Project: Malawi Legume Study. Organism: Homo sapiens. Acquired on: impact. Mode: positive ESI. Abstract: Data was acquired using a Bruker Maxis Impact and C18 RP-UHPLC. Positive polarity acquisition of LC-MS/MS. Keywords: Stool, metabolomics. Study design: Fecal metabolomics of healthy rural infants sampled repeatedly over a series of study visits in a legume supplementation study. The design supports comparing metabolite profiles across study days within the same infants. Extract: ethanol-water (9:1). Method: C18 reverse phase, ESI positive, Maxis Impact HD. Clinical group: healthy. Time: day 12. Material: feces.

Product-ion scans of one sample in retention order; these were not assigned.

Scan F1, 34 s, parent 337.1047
133.0286 [5], 138.9790 [5], 161.0905 [4], 200.1218 [4], 202.0320 [6], 202.0851 [6], 202.1304 [4], 218.8663 [5], 232.0304 [5], 237.0009 [7], 238.9137 [4], 243.0526 [5], 252.0197 [6], 253.1088 [6], 263.1228 [4], 276.8594 [3], 280.9679 [4], 283.1939 [5], 293.1154 [6], 303.0396 [6], 313.2006 [4], 322.1377 [4], 331.2191 [4], 335.1814 [8], 335.2181 [6], 337.1022 [100]

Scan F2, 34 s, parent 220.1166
86.0959 [5], 90.0550 [16], 100.0398 [4], 122.0573 [100], 128.1100 [5], 132.0806 [5], 132.1044 [23], 140.0685 [9], 158.0617 [5], 173.1302 [15], 175.0963 [5], 184.0995 [6], 197.0562 [4], 198.2075 [9], 202.1137 [18], 207.0821 [6], 220.1161 [41]

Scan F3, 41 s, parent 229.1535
84.0837 [6], 115.0848 [7], 116.0059 [9], 116.0707 [15], 132.1066 [8], 133.0336 [7], 140.0960 [7], 146.9327 [5], 146.9586 [6], 146.9776 [9], 147.1104 [13], 155.0275 [7], 159.9635 [10], 165.1301 [10], 179.0274 [8], 186.9572 [6], 196.0729 [8], 197.1228 [8], 204.9626 [8], 214.1525 [6], 215.0221 [8], 229.1525 [100]

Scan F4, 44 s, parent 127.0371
84.9597 [59], 102.9561 [12], 108.0432 [8], 120.9810 [4], 127.0392 [100]

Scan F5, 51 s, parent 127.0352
82.0488 [9], 84.9611 [100], 102.9717 [12]

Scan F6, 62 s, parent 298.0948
136.0624 [100], 137.0589 [6], 145.0346 [8], 163.0424 [11], 164.0893 [4], 200.0981 [5], 236.1283 [8], 280.2345 [6], 298.0950 [34]

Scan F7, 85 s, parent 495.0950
99.9874 [6], 129.0590 [8], 179.0023 [8], 182.9645 [9], 201.0463 [8], 202.0412 [7], 204.0835 [8], 243.0132 [10], 245.0372 [28], 274.0060 [10], 287.0551 [8], 314.2046 [6], 319.9836 [8], 328.0092 [8], 340.1795 [11], 343.0430 [9], 344.1963 [8], 360.9929 [8], 361.0603 [100], 363.1613 [7], 374.0415 [16], 377.0522 [6], 383.0401 [6], 383.9882 [6], 428.9761 [7], 431.7163 [6], 458.0410 [7], 479.4680 [6]

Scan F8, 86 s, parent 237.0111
84.9581 [41], 112.9884 [39], 150.0012 [75], 165.0197 [59], 168.0137 [41], 171.0439 [67], 180.0066 [49], 181.1230 [57], 184.0389 [26], 185.9204 [28], 199.9663 [52], 201.0318 [61], 203.0270 [49], 204.0246 [69], 204.9116 [34], 208.0622 [41], 209.0177 [30], 219.0335 [33], 227.0252 [100], 237.0100 [43]

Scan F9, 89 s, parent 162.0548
84.9620 [4], 89.0415 [4], 89.0587 [5], 113.0031 [4], 116.0474 [10], 118.9487 [3], 119.0211 [4], 134.0584 [7], 134.9890 [4], 139.0334 [4], 144.0447 [26], 151.0359 [5], 160.0374 [4], 162.0567 [100]

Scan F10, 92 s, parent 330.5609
116.0508 [5], 132.0986 [10], 144.0355 [7], 149.0614 [43], 162.0560 [100], 163.0585 [6], 170.9904 [8], 190.0493 [29], 191.0598 [17], 208.0311 [7], 208.0579 [17], 210.0463 [13], 220.0312 [15], 228.0520 [13], 230.0404 [7], 236.0242 [8], 238.0377 [18], 239.9591 [5], 254.0315 [6], 256.0454 [14], 264.0203 [16], 266.0294 [6], 274.0351 [6], 282.0285 [60], 283.0323 [10], 286.9648 [6], 300.0408 [11], 303.1587 [6]

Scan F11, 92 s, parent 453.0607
136.0742 [13], 140.0683 [18], 163.0604 [9], 187.1039 [9], 190.0112 [12], 190.0402 [10], 192.0338 [16], 202.0154 [13], 220.0222 [8], 228.0523 [13], 236.0211 [12], 238.0379 [13], 246.0041 [14], 256.0511 [29], 264.0120 [15], 273.0229 [21], 282.0287 [86], 283.0275 [35], 300.0363 [22], 338.1557 [9], 348.0227 [9], 359.0448 [27], 368.0484 [9], 384.9948 [12], 387.6511 [8], 433.1001 [9], 437.2521 [8], 453.0656 [100]

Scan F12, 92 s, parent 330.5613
134.0599 [7], 144.0454 [10], 149.0598 [14], 162.0531 [100], 163.0586 [12], 174.0236 [19], 181.0970 [7], 190.0508 [32], 191.0502 [8], 202.0196 [10], 208.0614 [29], 209.0616 [11], 210.0444 [7], 219.0163 [7], 220.0264 [11], 229.8948 [7], 238.0367 [31], 239.0438 [12], 245.0418 [7], 254.0346 [16], 256.0508 [15], 264.0141 [18], 282.0313 [99], 283.0289 [9], 287.9932 [8], 297.1583 [7], 300.0385 [33], 313.2724 [7]

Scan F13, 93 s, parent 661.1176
162.0539 [18], 174.0172 [6], 176.0197 [6], 190.0467 [6], 208.0607 [20], 210.0443 [6], 236.0248 [5], 238.0385 [12], 239.0383 [6], 245.9989 [5], 252.0244 [14], 264.0205 [33], 265.0212 [7], 273.0229 [15], 273.1588 [5], 282.0287 [50], 283.0325 [25], 305.0380 [5], 316.2838 [5], 453.0607 [100], 454.0625 [20], 455.0733 [7], 465.0545 [7], 471.0735 [29], 472.0710 [10], 495.0920 [5], 497.8425 [6], 599.0067 [6]

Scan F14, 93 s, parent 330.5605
97.0996 [5], 149.0647 [6], 161.9447 [4], 162.0551 [100], 163.0535 [12], 165.0718 [4], 190.0476 [22], 192.0331 [5], 202.0162 [10], 208.0305 [4], 208.0613 [36], 210.0411 [7], 220.0278 [12], 227.0502 [4], 228.0511 [11], 236.0420 [5], 238.0397 [9], 241.9991 [4], 255.0379 [5], 256.0479 [16], 258.0525 [8], 264.0180 [16], 265.0277 [4], 282.0280 [47], 283.0300 [12], 300.0363 [18], 304.1729 [4], 314.0029 [4]

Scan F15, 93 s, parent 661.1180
162.0553 [11], 163.0680 [4], 184.0082 [5], 202.0164 [7], 208.0602 [24], 209.0677 [5], 220.0299 [8], 238.0369 [5], 246.0111 [7], 252.0279 [5], 256.0462 [7], 264.0175 [24], 273.0221 [7], 274.0300 [4], 282.0288 [46], 283.0314 [8], 284.0290 [4], 300.0397 [14], 341.9233 [4], 453.0598 [100], 454.0595 [20], 455.0674 [7], 455.5538 [5], 471.0710 [43], 472.0734 [13], 494.9272 [4]

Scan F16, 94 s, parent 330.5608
144.0457 [10], 149.0593 [20], 161.0294 [7], 162.0547 [100], 163.0612 [21], 190.0142 [11], 190.0478 [45], 192.0541 [5], 202.0208 [6], 208.0263 [9], 208.0597 [38], 209.0669 [13], 210.0431 [9], 220.0284 [9], 228.0534 [10], 229.1568 [11], 230.0591 [6], 236.0445 [11], 238.0399 [23], 248.0494 [5], 254.0364 [25], 256.0524 [12], 257.0496 [5], 264.0116 [12], 282.0281 [75], 282.1509 [5], 283.0346 [13], 300.0434 [14]

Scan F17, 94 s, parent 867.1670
162.0584 [8], 202.0194 [7], 220.0214 [11], 236.0248 [5], 238.0403 [20], 246.0069 [27], 247.0164 [7], 256.0504 [6], 257.0491 [5], 264.0163 [27], 282.0289 [82], 283.0302 [5], 286.0298 [9], 300.0405 [7], 452.9967 [10], 453.0591 [100], 454.0200 [5], 454.0680 [49], 455.0713 [6], 471.0701 [63], 472.0426 [7], 472.0771 [22], 509.0069 [6], 582.3384 [6], 660.1152 [52], 661.1180 [21], 698.0675 [14], 703.6556 [5]

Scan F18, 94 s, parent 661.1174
162.0515 [12], 190.0465 [7], 202.0153 [7], 208.0603 [26], 210.0442 [7], 220.0244 [6], 238.0386 [7], 246.0092 [5], 254.0333 [4], 256.0493 [6], 264.0161 [21], 265.0220 [4], 282.0285 [53], 283.0330 [8], 300.0424 [12], 371.0596 [4], 446.0198 [4], 453.0625 [100], 454.0623 [31], 455.0438 [5], 464.0239 [4], 471.0062 [4], 471.0728 [38], 472.0757 [18], 508.9911 [4]

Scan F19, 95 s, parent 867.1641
192.0303 [4], 202.0146 [6], 208.0631 [5], 238.0370 [4], 246.0091 [7], 264.0203 [14], 265.0225 [4], 282.0280 [24], 283.0332 [14], 300.0337 [9], 301.0376 [5], 453.0598 [100], 454.0641 [28], 455.0592 [5], 471.0718 [56], 472.0726 [11], 660.1138 [46], 661.1194 [20]

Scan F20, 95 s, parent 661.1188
162.0528 [21], 190.0548 [9], 202.0137 [7], 208.0581 [18], 209.0656 [6], 210.0505 [7], 220.0289 [8], 221.0384 [5], 238.0383 [18], 246.0035 [6], 252.0272 [5], 256.0191 [7], 256.0496 [14], 264.0153 [20], 265.0222 [5], 273.0226 [10], 282.0290 [52], 283.0307 [7], 300.0323 [6], 359.0444 [6], 368.0515 [5], 452.9622 [6], 453.0607 [100], 454.0679 [22], 455.0692 [9], 471.0682 [40], 472.0740 [7], 473.0590 [8]

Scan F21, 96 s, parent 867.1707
192.0307 [9], 203.0224 [4], 208.0632 [8], 210.0442 [4], 220.0275 [9], 246.0072 [8], 256.0486 [6], 257.0609 [8], 264.0189 [11], 282.0287 [56], 283.0320 [10], 300.0168 [6], 300.0417 [8], 358.0024 [5], 446.0584 [4], 452.9893 [6], 453.0641 [100], 454.0656 [15], 471.0713 [49], 472.0778 [10], 472.5363 [5], 495.0807 [5], 553.0991 [5], 660.1223 [64], 661.1185 [15], 662.1028 [4], 662.1367 [6], 698.0528 [4]

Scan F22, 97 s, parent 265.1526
118.0876 [7], 119.9061 [10], 120.0798 [100], 121.0779 [8], 132.9048 [7], 144.0710 [7], 156.9811 [7], 170.9920 [10], 174.0193 [8], 177.0004 [8], 192.0313 [5], 196.9400 [10], 199.0159 [6], 203.0631 [8], 207.1001 [10], 208.9177 [6], 220.0274 [7], 224.0436 [12], 236.0357 [9], 238.0151 [6], 238.0404 [10], 239.0435 [7], 254.0349 [14], 256.0505 [23], 257.3129 [5], 263.1227 [6], 265.1507 [12]

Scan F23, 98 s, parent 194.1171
105.0732 [11], 107.9593 [10], 109.9675 [8], 117.9809 [6], 135.0434 [17], 148.0327 [7], 153.0917 [8], 156.1447 [7], 165.0000 [6], 194.1158 [100]

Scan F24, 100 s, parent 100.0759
79.0183 [10], 100.0753 [100]

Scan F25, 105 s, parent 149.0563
97.9934 [7], 105.0321 [8], 115.9744 [9], 118.0054 [7], 121.0080 [7], 126.1187 [8], 131.9810 [5], 132.0058 [11], 135.0382 [9], 140.9774 [5], 147.0556 [8], 149.0593 [100]

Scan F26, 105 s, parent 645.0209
132.0904 [37], 133.0485 [45], 159.0072 [28], 184.9969 [35], 256.0421 [40], 289.9356 [35], 309.1791 [27], 325.9666 [52], 338.0734 [37], 341.2256 [31], 371.9761 [29], 378.8414 [29], 399.1151 [32], 442.3791 [56], 465.2854 [51], 470.3825 [25], 478.3741 [31], 505.1151 [29], 509.4008 [51], 512.2007 [25], 536.0686 [27], 562.4205 [35], 576.5497 [29], 590.5349 [29], 612.1346 [47], 622.1742 [29], 636.4843 [28], 645.0262 [100]

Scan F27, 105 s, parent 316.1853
92.9465 [4], 105.0342 [7], 116.0761 [7], 130.0932 [6], 145.0508 [6], 149.0590 [100], 150.0644 [9], 151.0652 [4], 164.0292 [4], 173.1296 [13], 188.0080 [5], 201.1219 [12], 203.1311 [5], 211.0719 [4], 217.0638 [5], 220.0275 [4], 227.1759 [4], 232.8644 [5], 247.0846 [6], 250.9318 [4], 293.0090 [4], 300.0717 [4]

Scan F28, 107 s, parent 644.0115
215.0965 [5], 246.9393 [6], 257.1119 [6], 271.9813 [7], 294.8464 [5], 298.0053 [6], 331.9980 [5], 337.1100 [6], 392.8477 [5], 428.1623 [7], 444.8996 [6], 453.9588 [10], 456.5332 [7], 467.0812 [6], 501.4075 [5], 515.0955 [8], 526.4720 [7], 529.5281 [6], 533.6056 [6], 551.5440 [9], 552.0378 [6], 558.5574 [5], 565.4286 [6], 601.8165 [5], 602.0100 [6], 602.0566 [10], 636.7553 [6], 644.0083 [100]

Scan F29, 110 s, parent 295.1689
86.0936 [4], 90.9754 [7], 91.0609 [6], 115.0729 [5], 119.0466 [11], 130.0846 [7], 136.0757 [100], 137.0033 [5], 137.0750 [5], 138.0827 [6], 150.0772 [9], 158.9950 [5], 167.1428 [13], 176.9403 [4], 185.0451 [8], 193.0347 [4], 193.1969 [7], 194.9465 [6], 203.9816 [7], 219.0165 [6], 249.0963 [5], 252.1884 [5], 269.0655 [5], 272.9265 [6], 276.9323 [6], 282.0255 [6], 290.9619 [4], 291.9159 [8]

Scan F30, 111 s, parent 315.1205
86.0891 [6], 116.0728 [14], 149.0596 [100], 150.0550 [6], 156.0602 [12], 161.9576 [7], 162.0555 [7], 169.0861 [6], 171.0067 [8], 171.1589 [16], 173.1310 [15], 174.0103 [9], 174.9297 [6], 184.9630 [8], 192.0528 [9], 201.1221 [20], 203.0154 [5], 221.0389 [8], 246.0063 [9], 255.0876 [10], 282.1096 [7], 284.0454 [7], 291.0464 [8], 292.0526 [7], 310.8888 [7], 313.1993 [13]

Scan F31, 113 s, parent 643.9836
101.0333 [53], 205.1180 [78], 287.7116 [73], 297.7148 [71], 332.9327 [51], 335.1093 [58], 339.2240 [64], 354.8481 [51], 358.1899 [71], 388.3691 [58], 400.8921 [53], 410.2891 [64], 411.0256 [58], 416.7925 [67], 444.0411 [49], 454.9469 [49], 455.9280 [56], 485.9398 [71], 490.0817 [62], 495.9402 [58], 510.9371 [49], 511.9826 [51], 516.5313 [67], 521.1956 [100], 585.5772 [58], 606.6246 [96], 617.9816 [71], 640.9978 [100]

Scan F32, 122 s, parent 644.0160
168.0616 [5], 224.8582 [5], 285.9295 [10], 302.9243 [7], 322.9996 [4], 329.1618 [5], 331.1313 [6], 331.9429 [5], 336.0366 [4], 337.1072 [6], 340.3640 [6], 375.1860 [6], 470.9599 [6], 485.3117 [5], 496.2006 [4], 501.9791 [4], 533.0456 [5], 542.4044 [5], 551.5428 [6], 552.4191 [6], 581.9865 [5], 582.0382 [5], 586.4739 [4], 595.3530 [7], 602.0140 [8], 641.0050 [14], 641.4250 [7], 644.0079 [100]

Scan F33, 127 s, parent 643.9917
206.9573 [31], 278.1114 [43], 295.0956 [35], 330.0113 [46], 338.8724 [35], 352.9356 [30], 371.2027 [28], 393.9649 [28], 398.9154 [29], 399.2726 [33], 400.2870 [27], 415.4001 [27], 416.4085 [30], 419.8644 [26], 456.5076 [31], 463.4470 [35], 473.1155 [28], 477.6825 [27], 483.8446 [28], 495.1582 [39], 496.5875 [30], 570.1937 [27], 588.0771 [29], 598.8881 [36], 641.0092 [100], 641.2792 [29], 641.3346 [43], 641.5154 [29]

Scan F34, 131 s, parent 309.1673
86.0943 [15], 116.0655 [6], 120.1165 [9], 153.1009 [8], 162.1283 [13], 163.0276 [7], 176.0498 [10], 185.0419 [11], 195.0336 [9], 195.9329 [7], 215.0057 [10], 215.1429 [12], 231.0220 [9], 239.0296 [9], 239.7284 [8], 241.0337 [10], 244.0331 [7], 249.0506 [16], 249.1593 [6], 254.0940 [9], 260.0492 [7], 264.1632 [6], 265.0885 [8], 266.0292 [13], 283.0533 [9], 291.1569 [8], 306.1340 [6], 309.1667 [100]

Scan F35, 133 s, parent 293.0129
80.0446 [8], 86.0958 [12], 88.0387 [5], 90.0522 [5], 92.0528 [6], 110.0728 [9], 120.0428 [6], 143.0125 [5], 177.1371 [6], 189.0081 [4], 206.1080 [4], 207.1002 [7], 220.0029 [6], 230.0405 [4], 232.0700 [4], 239.8163 [7], 241.0419 [4], 243.9729 [4], 261.7707 [7], 265.0500 [5], 265.9088 [9], 269.0428 [11], 270.0156 [6], 271.0053 [10], 281.0875 [6], 284.0956 [4], 285.1460 [5], 293.0120 [100]

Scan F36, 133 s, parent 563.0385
272.0362 [4], 293.0134 [100], 294.0192 [18], 295.0162 [18], 311.0158 [4], 363.0099 [5]

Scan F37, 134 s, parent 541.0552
108.0468 [5], 156.0118 [31], 158.0115 [9], 189.9722 [4], 268.1297 [4], 271.0319 [100], 272.0344 [5], 273.0284 [12], 344.9995 [4]

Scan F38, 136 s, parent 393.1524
86.0973 [13], 183.1117 [13], 190.0229 [10], 201.0639 [12], 204.0880 [16], 216.0878 [98], 217.0942 [31], 218.1004 [11], 219.1071 [14], 226.0664 [12], 230.1060 [13], 231.0724 [11], 240.0889 [68], 241.0990 [9], 268.0822 [10], 272.1111 [11], 276.7119 [10], 279.1409 [11], 300.1069 [48], 301.1091 [13], 331.2086 [10], 333.1391 [13], 349.0300 [10], 363.0190 [10], 365.0236 [12], 376.3477 [10], 379.6772 [11], 393.1489 [100]

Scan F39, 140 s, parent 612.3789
118.0881 [100], 119.0908 [16], 158.0574 [9], 198.0592 [8], 203.0807 [12], 214.9508 [8], 219.0831 [12], 243.0438 [10], 277.0909 [8], 283.0431 [11], 314.1535 [10], 337.0490 [10], 357.1763 [16], 362.7966 [11], 370.9854 [12], 408.9427 [9], 442.0254 [9], 444.9449 [10], 480.4689 [9], 494.9320 [10], 495.3133 [32], 496.2919 [18], 504.0537 [11], 538.2725 [9], 609.3130 [10], 610.3223 [10], 610.8016 [9], 612.3870 [16]

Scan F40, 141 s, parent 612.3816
118.0861 [100], 185.0591 [6], 215.0214 [5], 225.0890 [20], 244.0914 [6], 252.1318 [9], 253.1266 [8], 258.1444 [8], 264.9288 [7], 321.9864 [7], 352.8555 [8], 355.2226 [6], 357.1750 [8], 414.9941 [6], 415.4966 [9], 427.0843 [6], 428.2443 [6], 466.2700 [9], 495.3016 [28], 497.2905 [10], 504.1314 [6], 508.6794 [7], 542.9985 [6], 580.6473 [6], 594.9915 [7], 602.0242 [6], 604.8116 [6], 612.3736 [22]

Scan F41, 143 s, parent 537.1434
187.0069 [14], 205.0178 [34], 206.0183 [4], 223.0280 [82], 224.0308 [7], 241.0374 [91], 242.0398 [8], 259.0489 [29], 260.0500 [6], 288.0504 [4], 371.0322 [5], 371.0797 [100], 372.0818 [20], 389.0200 [7], 389.0891 [100], 390.0946 [28], 391.0884 [6]

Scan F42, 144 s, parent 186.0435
74.9539 [8], 84.9617 [9], 105.0461 [9], 107.0509 [21], 110.0702 [10], 121.0658 [100], 122.0663 [9], 132.9887 [12], 144.9913 [12], 149.0592 [96], 151.0059 [20], 153.0414 [18], 154.9957 [7], 161.0315 [14], 169.0226 [13], 177.0441 [8], 180.9729 [12], 181.0119 [8], 181.9472 [8]

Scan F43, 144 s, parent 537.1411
187.0064 [9], 195.8775 [5], 205.0162 [34], 223.0267 [61], 241.0371 [100], 242.0417 [16], 250.0346 [5], 259.0475 [19], 285.0647 [4], 287.0605 [5], 288.0741 [5], 304.0883 [5], 354.0701 [4], 370.0152 [5], 371.0829 [55], 372.0800 [17], 373.0639 [4], 389.0884 [71], 390.0981 [12], 391.0987 [6], 393.0840 [5]

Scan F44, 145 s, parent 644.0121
185.0544 [8], 266.0756 [10], 280.9945 [7], 356.9893 [8], 381.9607 [8], 385.4023 [7], 386.3928 [8], 406.9918 [8], 414.0257 [8], 436.3376 [8], 437.0855 [9], 457.0206 [8], 465.5177 [7], 485.0358 [8], 511.5555 [7], 512.0424 [9], 512.9868 [8], 528.3492 [9], 537.5363 [9], 538.7458 [7], 543.0115 [9], 543.5244 [8], 545.9341 [8], 548.6444 [8], 595.0010 [11], 599.8617 [7], 619.7985 [7], 644.0074 [100]

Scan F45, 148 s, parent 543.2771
116.0684 [9], 129.1024 [10], 217.0938 [14], 221.1348 [9], 228.1346 [12], 230.1367 [9], 231.0058 [11], 248.0576 [9], 253.0761 [8], 254.0309 [13], 255.0302 [13], 262.9319 [9], 279.1348 [100], 280.1322 [17], 285.9240 [9], 301.1183 [8], 342.9674 [12], 358.1518 [11], 383.3312 [10], 391.1074 [8], 406.1529 [10], 408.9799 [10], 449.0163 [11], 450.9415 [13], 453.1888 [9], 461.1875 [10], 479.1583 [14], 510.1898 [11]

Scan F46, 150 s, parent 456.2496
140.0687 [18], 147.0454 [9], 154.9375 [9], 163.0372 [23], 185.1691 [12], 206.1151 [31], 222.1273 [13], 223.0966 [9], 223.1472 [25], 228.1344 [9], 240.2412 [9], 255.8995 [9], 275.9860 [9], 276.2052 [10], 277.1909 [12], 278.0835 [9], 294.1865 [11], 294.2157 [58], 298.9182 [10], 302.9517 [10], 310.2129 [22], 349.1313 [10], 368.1048 [13], 407.2070 [11], 435.1451 [10], 439.2019 [10], 441.0455 [13], 456.2445 [100]

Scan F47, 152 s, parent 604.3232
180.1015 [13], 181.1060 [9], 186.1676 [7], 198.1095 [10], 204.0921 [6], 205.1315 [8], 206.1172 [54], 207.1208 [10], 216.1172 [6], 220.1425 [5], 234.1343 [8], 275.1794 [6], 277.1966 [5], 366.2142 [11], 384.2257 [8], 385.2047 [7], 395.1758 [6], 442.2753 [6], 515.5483 [8], 520.2786 [23], 521.2852 [7], 522.2866 [6], 532.2895 [6], 540.5754 [5], 550.2934 [31], 568.2999 [6], 594.1663 [5], 604.3242 [100]

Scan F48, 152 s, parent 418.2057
86.0994 [5], 123.0434 [36], 165.0559 [10], 236.1281 [100], 237.1321 [9], 253.1540 [57], 254.1600 [18], 418.2042 [46]

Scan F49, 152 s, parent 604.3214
150.0902 [14], 162.0918 [9], 180.1007 [28], 206.1154 [57], 207.1220 [15], 217.1278 [11], 218.1071 [6], 275.1741 [20], 277.1910 [7], 319.1223 [9], 366.2159 [16], 367.2198 [6], 384.2290 [6], 402.2436 [12], 403.2188 [7], 425.2397 [7], 520.2784 [42], 521.2798 [13], 522.2850 [6], 532.2751 [6], 550.2934 [29], 568.3049 [11], 570.3067 [7], 586.3063 [10], 587.3126 [10], 588.3090 [6], 601.2582 [7], 604.3218 [100]

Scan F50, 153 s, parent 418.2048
123.0449 [45], 165.0520 [16], 217.1137 [5], 235.1438 [12], 236.1276 [100], 237.1300 [24], 253.0999 [5], 253.1531 [64], 254.1537 [7], 254.1936 [4], 418.2083 [28]

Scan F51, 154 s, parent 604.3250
151.0953 [5], 180.1035 [17], 198.1149 [8], 206.1158 [26], 275.1797 [6], 276.1700 [5], 277.1868 [7], 292.1290 [5], 384.2420 [5], 385.8854 [8], 390.9535 [7], 442.2773 [6], 445.2108 [5], 487.5007 [5], 501.1698 [8], 506.8532 [6], 510.2365 [5], 520.2819 [8], 521.2789 [9], 526.5374 [5], 529.8893 [5], 533.2766 [5], 550.2870 [9], 550.3236 [6], 561.4372 [7], 586.2968 [6], 587.3066 [13], 604.3247 [100]
